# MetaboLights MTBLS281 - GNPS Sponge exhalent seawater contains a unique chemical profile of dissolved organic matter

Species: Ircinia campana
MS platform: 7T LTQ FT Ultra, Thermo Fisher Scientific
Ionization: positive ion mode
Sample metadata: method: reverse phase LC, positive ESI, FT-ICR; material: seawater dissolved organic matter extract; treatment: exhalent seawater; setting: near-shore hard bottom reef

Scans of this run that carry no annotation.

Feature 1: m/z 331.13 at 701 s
313.083;100.0 / 285.048;19.7 / 303.111;16.7 / 275.130;10.9 / 271.100;9.5 / 295.047;6.7 / 268.127;5.4 / 267.150;5.3 / 287.146;5.3 / 257.055;4.7 / 313.989;4.3 / 286.063;3.1 / 312.035;2.9 / 162.081;2.6 / 269.020;2.6 / 243.135;2.6 / 289.092;2.4 / 284.017;2.1.

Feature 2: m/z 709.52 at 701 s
691.089;100.0 / 692.011;56.5 / 665.246;22.1 / 700.088;17.2 / 673.224;16.7 / 647.434;14.7 / 689.552;5.8 / 645.387;5.4 / 676.941;5.4 / 451.265;5.3 / 474.196;5.0 / 664.393;5.0 / 547.992;4.9 / 670.717;4.9 / 674.265;4.7 / 688.098;4.4 / 649.333;4.3 / 591.916;4.3.

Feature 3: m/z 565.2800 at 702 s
547.148;100.0 / 565.286;73.5 / 546.351;29.4 / 521.290;19.1 / 548.284;18.7 / 529.160;17.4 / 519.220;16.7 / 556.426;12.8 / 433.248;11.3 / 547.783;10.2 / 477.301;6.9 / 520.137;6.9 / 488.518;6.1 / 528.338;5.9 / 505.183;5.9 / 287.269;5.8 / 530.289;5.5 / 434.247;5.5.

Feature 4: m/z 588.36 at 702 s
570.220;100.0 / 543.140;72.3 / 570.971;49.6 / 393.169;39.2 / 305.200;26.1 / 349.219;16.5 / 553.107;15.2 / 283.122;13.6 / 544.034;13.5 / 552.187;13.1 / 569.487;13.1 / 526.377;9.4 / 542.033;9.3 / 556.092;9.2 / 217.077;9.0 / 430.655;7.7 / 545.390;6.4 / 579.274;6.4.

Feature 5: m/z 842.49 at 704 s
824.106;100.0 / 825.044;35.7 / 825.621;32.7 / 806.016;16.1 / 780.356;15.5 / 798.037;14.3 / 798.552;13.6 / 806.706;11.5 / 810.029;10.3 / 779.025;10.3 / 807.438;9.1 / 788.963;8.7 / 428.118;8.0 / 788.110;7.2 / 496.219;6.5 / 728.246;6.1 / 802.281;5.8 / 828.053;5.8.

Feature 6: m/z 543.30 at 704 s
525.191;100.0 / 349.211;47.8 / 393.083;42.6 / 526.127;25.4 / 499.131;22.5 / 507.197;21.5 / 305.156;19.8 / 239.140;18.8 / 524.220;13.3 / 533.842;12.5 / 508.265;10.7 / 261.140;10.7 / 283.234;8.6 / 500.351;7.3 / 482.317;7.1 / 498.125;6.1 / 497.095;5.8 / 461.209;5.6.

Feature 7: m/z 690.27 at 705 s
672.136;100.0 / 671.182;54.8 / 673.098;35.6 / 646.315;18.5 / 628.264;17.9 / 645.344;15.7 / 654.082;11.5 / 608.437;8.3 / 662.585;8.0 / 653.312;7.2 / 647.444;6.5 / 610.087;5.9 / 655.227;5.2 / 658.310;5.1 / 657.225;5.0 / 540.173;4.9 / 681.689;4.6 / 621.404;4.6.

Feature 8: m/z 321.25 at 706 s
303.144;100.0 / 217.132;28.4 / 248.982;28.0 / 279.230;25.8 / 261.116;25.1 / 216.203;10.7 / 157.083;10.3 / 304.084;9.6 / 156.105;9.4 / 275.009;9.3 / 285.108;8.7 / 260.169;6.4 / 278.220;5.8 / 257.244;4.6 / 219.234;4.5 / 174.190;4.0 / 293.267;3.6 / 218.068;3.6.

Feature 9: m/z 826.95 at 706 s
808.243;100.0 / 809.311;50.5 / 814.984;13.5 / 790.165;13.1 / 782.541;12.1 / 791.261;11.4 / 765.149;9.1 / 783.069;9.0 / 777.309;8.9 / 723.331;8.5 / 804.522;7.6 / 780.293;7.6 / 817.462;7.2 / 783.617;7.0 / 800.544;7.0 / 684.284;6.7 / 789.230;6.1 / 779.254;5.3.

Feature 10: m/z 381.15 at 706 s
363.071;100.0 / 336.991;12.5 / 335.060;11.5 / 344.977;10.6 / 363.926;6.7 / 353.147;6.3 / 319.225;5.5 / 336.245;5.4 / 317.206;4.6 / 346.049;3.7 / 349.217;3.2 / 303.166;2.9 / 362.149;2.4 / 327.229;2.4 / 372.094;2.4 / 299.073;2.3 / 291.214;2.3 / 252.791;2.1.

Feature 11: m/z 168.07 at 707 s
125.932;100.0 / 149.980;48.4 / 168.068;42.1 / 123.967;14.5 / 137.940;14.1 / 139.982;10.7 / 97.984;8.4 / 151.126;7.0 / 126.873;6.9 / 109.880;4.7 / 108.987;3.9 / 122.048;3.1 / 107.966;2.7 / 111.992;2.3 / 122.859;2.3.

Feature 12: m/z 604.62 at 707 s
586.113;100.0 / 587.201;76.0 / 560.158;22.0 / 568.295;18.0 / 561.291;17.0 / 542.209;12.9 / 522.130;9.7 / 559.131;9.0 / 558.211;8.8 / 577.293;8.6 / 569.294;8.5 / 385.198;6.0 / 551.097;5.9 / 595.702;4.8 / 563.371;4.7 / 543.101;3.7 / 576.276;3.7 / 588.066;3.6.
